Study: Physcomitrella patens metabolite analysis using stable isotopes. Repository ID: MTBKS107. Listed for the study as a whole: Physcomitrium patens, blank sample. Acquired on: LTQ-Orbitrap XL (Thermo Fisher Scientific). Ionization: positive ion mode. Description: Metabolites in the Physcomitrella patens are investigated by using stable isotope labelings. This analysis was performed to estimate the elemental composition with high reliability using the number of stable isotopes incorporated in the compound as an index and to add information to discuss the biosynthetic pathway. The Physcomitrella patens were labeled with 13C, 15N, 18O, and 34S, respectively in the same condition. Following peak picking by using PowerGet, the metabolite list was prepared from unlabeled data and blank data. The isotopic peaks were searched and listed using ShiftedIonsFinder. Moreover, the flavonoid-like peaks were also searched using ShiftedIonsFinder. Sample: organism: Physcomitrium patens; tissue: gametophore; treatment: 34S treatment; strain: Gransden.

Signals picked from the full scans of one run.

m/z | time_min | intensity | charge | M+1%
623.270 | 25.02 | 1.3e5 | 1 | 39
782.340 | 25.02 | 1.3e5 | 1 | 35
844.334 | 25.05 | 6.8e5 | 1 | 43
821.351 | 25.05 | 3.4e5 | 1 | 43
341.244 | 25.05 | 2.8e5 | - | -
1115.661 | 25.05 | 2.2e5 | - | -
419.191 | 25.08 | 3.6e5 | 1 | 24
454.228 | 25.08 | 2.4e5 | 1 | 16
603.245 | 25.08 | 1.3e5 | 1 | 40
439.066 | 25.11 | 1.5e5 | - | -
1117.259 | 25.14 | 3.5e5 | - | -
438.233 | 25.14 | 1.7e5 | - | -
403.196 | 25.14 | 1.3e5 | - | -
631.344 | 25.17 | 1.6e5 | 1 | 40
315.134 | 25.17 | 1.5e5 | - | -
1117.860 | 25.17 | 1.4e5 | - | -
409.207 | 25.20 | 2.2e5 | - | -
577.266 | 25.20 | 1.6e5 | - | -
441.212 | 25.20 | 1.3e5 | - | -
316.175 | 25.23 | 2.1e5 | - | -
366.666 | 25.23 | 1.6e5 | 2 | 44
354.155 | 25.26 | 9.2e5 | 1 | 19
336.144 | 25.26 | 1.8e5 | - | -
526.182 | 25.29 | 2.2e5 | 1 | 32
375.201 | 25.29 | 2.2e5 | 1 | 19
213.149 | 25.29 | 2.1e5 | - | -
553.286 | 25.33 | 1.5e5 | 1 | 24
356.170 | 25.36 | 8.1e5 | 1 | 20
666.333 | 25.36 | 5.7e5 | 1 | 35
258.243 | 25.36 | 5.6e5 | 1 | 15
209.154 | 25.36 | 4.8e5 | 1 | 16
515.213 | 25.36 | 2.6e5 | 1 | 26
913.407 | 25.36 | 2.2e5 | 1 | 47
637.250 | 25.36 | 1.9e5 | 1 | 32
497.202 | 25.36 | 1.6e5 | - | -
694.307 | 25.36 | 1.6e5 | 1 | 40
738.391 | 25.36 | 1.2e5 | - | -
322.165 | 25.40 | 6.7e5 | 1 | 17
559.239 | 25.40 | 2.5e5 | 1 | 27
611.328 | 25.40 | 1.3e5 | - | -
639.266 | 25.43 | 1.7e5 | 1 | 42
647.343 | 25.43 | 1.5e5 | 1 | 37
821.351 | 25.43 | 1.4e5 | - | -
930.433 | 25.46 | 7.9e5 | 1 | 49
249.061 | 25.46 | 5.8e5 | 1 | 11
428.228 | 25.46 | 4.9e5 | 1 | 23
502.265 | 25.46 | 3.8e5 | 1 | 23
532.239 | 25.46 | 3.2e5 | 1 | 25
173.132 | 25.46 | 2.2e5 | - | -
552.153 | 25.46 | 2.2e5 | 1 | 23
421.186 | 25.46 | 1.8e5 | - | -
495.163 | 25.46 | 1.3e5 | 1 | 25
967.326 | 25.46 | 1.2e5 | - | -
653.282 | 25.50 | 2.7e5 | 1 | 32
466.280 | 25.50 | 2.6e5 | 1 | 28
287.055 | 25.50 | 2.5e5 | 1 | 16
533.275 | 25.50 | 1.5e5 | 1 | 33
633.256 | 25.53 | 8.7e5 | 1 | 33
604.333 | 25.53 | 2.2e5 | 1 | 26
500.234 | 25.53 | 1.5e5 | - | -
291.196 | 25.57 | 6.5e5 | 1 | 20
571.312 | 25.57 | 2.0e5 | 1 | 35
607.240 | 25.57 | 2.0e5 | 1 | 36
521.238 | 25.57 | 1.8e5 | 1 | 30
483.207 | 25.57 | 1.5e5 | - | -
535.290 | 25.57 | 1.4e5 | 1 | 33
806.325 | 25.64 | 1.6e5 | 1 | 49
834.433 | 25.67 | 8.4e5 | 1 | 36
454.265 | 25.67 | 5.5e5 | 1 | 21
817.407 | 25.67 | 3.6e5 | 1 | 40
484.239 | 25.67 | 3.2e5 | 1 | 18
463.126 | 25.67 | 2.2e5 | - | -
317.123 | 25.67 | 2.2e5 | - | -
231.050 | 25.67 | 1.7e5 | - | -
457.171 | 25.71 | 4.8e5 | 1 | 21
492.208 | 25.71 | 3.6e5 | 1 | 19
748.319 | 25.71 | 3.3e5 | 1 | 44
1059.466 | 25.71 | 2.4e5 | 1 | 51
475.181 | 25.71 | 2.3e5 | 1 | 20
447.163 | 25.71 | 1.9e5 | - | -
227.128 | 25.71 | 1.6e5 | - | -
301.249 | 25.74 | 1.8e5 | - | -
736.375 | 25.81 | 5.6e5 | 1 | 33
400.233 | 25.81 | 3.5e5 | 1 | 21
710.302 | 25.81 | 2.0e5 | 1 | 54
609.256 | 25.81 | 1.6e5 | 1 | 41
244.264 | 25.81 | 1.5e5 | - | -
193.159 | 25.84 | 4.9e5 | 1 | 13
211.169 | 25.84 | 3.5e5 | - | -
175.148 | 25.84 | 3.1e5 | - | -
625.343 | 25.84 | 1.9e5 | 1 | 35
534.255 | 25.84 | 1.5e5 | - | -
587.287 | 25.88 | 3.3e5 | 1 | 30
322.165 | 25.91 | 2.7e5 | - | -
748.283 | 25.91 | 2.6e5 | 1 | 44
653.246 | 25.91 | 1.3e5 | 1 | 30
548.270 | 25.91 | 1.3e5 | - | -
639.266 | 25.91 | 1.3e5 | - | -
529.228 | 25.95 | 5.0e5 | 1 | 27
227.154 | 25.95 | 2.9e5 | 1 | 13
738.391 | 25.95 | 1.8e5 | 1 | 31
513.197 | 25.95 | 1.7e5 | 1 | 25
546.255 | 25.95 | 1.6e5 | 1 | 24
418.244 | 25.98 | 3.2e5 | 1 | 26
260.149 | 25.98 | 2.3e5 | - | -
431.191 | 25.98 | 2.0e5 | 1 | 21
466.228 | 25.98 | 1.3e5 | 1 | 22
633.256 | 26.05 | 8.7e5 | 1 | 34
356.170 | 26.05 | 3.2e5 | 1 | 19
476.213 | 26.05 | 2.1e5 | 1 | 24
581.317 | 26.05 | 1.4e5 | 1 | 24
509.260 | 26.09 | 3.1e5 | 1 | 25
556.276 | 26.12 | 5.4e5 | 1 | 28
291.196 | 26.12 | 3.5e5 | 1 | 19
211.169 | 26.15 | 2.1e5 | 1 | 13
609.256 | 26.15 | 1.5e5 | 1 | 39
532.276 | 26.15 | 1.4e5 | - | -
394.223 | 26.18 | 7.8e5 | 1 | 22
515.249 | 26.18 | 5.6e5 | 1 | 25
457.207 | 26.18 | 4.7e5 | 1 | 23
605.261 | 26.18 | 2.6e5 | 1 | 41
439.196 | 26.18 | 1.3e5 | 1 | 24
587.250 | 26.22 | 5.1e5 | 1 | 33
474.234 | 26.22 | 4.3e5 | 1 | 22
575.250 | 26.22 | 3.3e5 | 1 | 34
426.212 | 26.22 | 3.2e5 | 1 | 23
191.143 | 26.22 | 2.5e5 | 1 | 10
342.191 | 26.25 | 4.0e5 | 1 | 19
358.186 | 26.28 | 8.7e5 | 1 | 18
163.133 | 26.28 | 4.8e5 | - | -
411.179 | 26.28 | 1.5e5 | 2 | 44
480.259 | 26.32 | 2.9e5 | 1 | 26
499.218 | 26.32 | 1.5e5 | 1 | 30
609.348 | 26.32 | 1.3e5 | 1 | 30
481.207 | 26.35 | 5.9e5 | 1 | 24
498.270 | 26.35 | 1.6e5 | 1 | 23
318.191 | 26.39 | 4.7e5 | 1 | 14
107.070 | 26.39 | 2.1e5 | - | -
180.159 | 26.39 | 1.7e5 | - | -
404.264 | 26.42 | 4.3e5 | 1 | 22
833.318 | 26.42 | 2.2e5 | 1 | 47
556.275 | 26.45 | 2.7e5 | 1 | 29
291.195 | 26.45 | 2.2e5 | - | -
649.287 | 26.48 | 2.6e5 | 1 | 33
326.137 | 26.48 | 2.4e5 | 2 | 33
232.170 | 26.48 | 1.5e5 | 1 | 19
587.082 | 26.50 | 2.2e5 | 1 | 32
617.261 | 26.50 | 1.7e5 | 1 | 34
459.186 | 26.50 | 1.3e5 | 1 | 25
354.155 | 26.54 | 1.5e5 | 1 | 18
790.330 | 26.54 | 1.5e5 | 1 | 45
517.276 | 26.54 | 1.4e5 | 1 | 28
732.324 | 26.54 | 1.3e5 | 1 | 40
649.251 | 26.57 | 3.7e5 | 1 | 37
213.149 | 26.57 | 1.6e5 | 1 | 13
509.259 | 26.57 | 1.3e5 | - | -
321.145 | 26.57 | 1.3e5 | - | -
461.202 | 26.60 | 5.8e5 | 1 | 26
443.191 | 26.60 | 4.7e5 | 1 | 25
478.229 | 26.60 | 4.2e5 | 1 | 25
425.181 | 26.60 | 2.0e5 | 1 | 24
502.265 | 26.60 | 1.6e5 | - | -
378.155 | 26.63 | 3.0e5 | 1 | 21
520.312 | 26.65 | 1.4e5 | 1 | 24
312.139 | 26.71 | 3.0e5 | 2 | 34
467.228 | 26.71 | 2.6e5 | 1 | 19
201.164 | 26.71 | 2.0e5 | 1 | 15
433.207 | 26.71 | 1.6e5 | 1 | 20
704.293 | 26.76 | 3.9e5 | 1 | 36
356.228 | 26.76 | 2.7e5 | 1 | 15
177.149 | 26.76 | 2.1e5 | - | -
358.186 | 26.76 | 1.3e5 | 1 | 17
231.153 | 26.79 | 8.2e5 | 1 | 10
855.120 | 26.79 | 7.6e5 | 1 | 44
251.164 | 26.79 | 2.1e5 | 1 | 14
167.107 | 26.79 | 1.9e5 | - | -
571.312 | 26.79 | 1.4e5 | 1 | 31
428.063 | 26.82 | 1.7e5 | 2 | 39
736.375 | 26.85 | 4.9e5 | 1 | 31
325.249 | 26.85 | 1.7e5 | - | -
216.159 | 26.92 | 1.8e5 | - | -
318.139 | 26.92 | 1.8e5 | 2 | 35
593.260 | 26.92 | 1.5e5 | 1 | 27
603.245 | 26.92 | 1.5e5 | 1 | 33
571.087 | 26.95 | 6.3e5 | 1 | 32
418.244 | 26.95 | 1.5e5 | 1 | 22
605.261 | 26.99 | 7.7e5 | 1 | 31
186.149 | 26.99 | 2.6e5 | 1 | 12
539.249 | 27.02 | 6.1e5 | 1 | 31
402.166 | 27.02 | 1.6e5 | - | -
497.223 | 27.02 | 1.6e5 | 1 | 21
710.302 | 27.02 | 1.5e5 | 1 | 44
514.250 | 27.02 | 1.4e5 | - | -
557.259 | 27.06 | 1.9e5 | 1 | 29
521.238 | 27.09 | 6.0e5 | 1 | 30
589.098 | 27.09 | 3.9e5 | 1 | 37
252.217 | 27.13 | 6.8e5 | 1 | 12
607.108 | 27.13 | 3.4e5 | 1 | 34
704.293 | 27.16 | 2.1e5 | 1 | 37
649.287 | 27.24 | 3.0e5 | 1 | 30
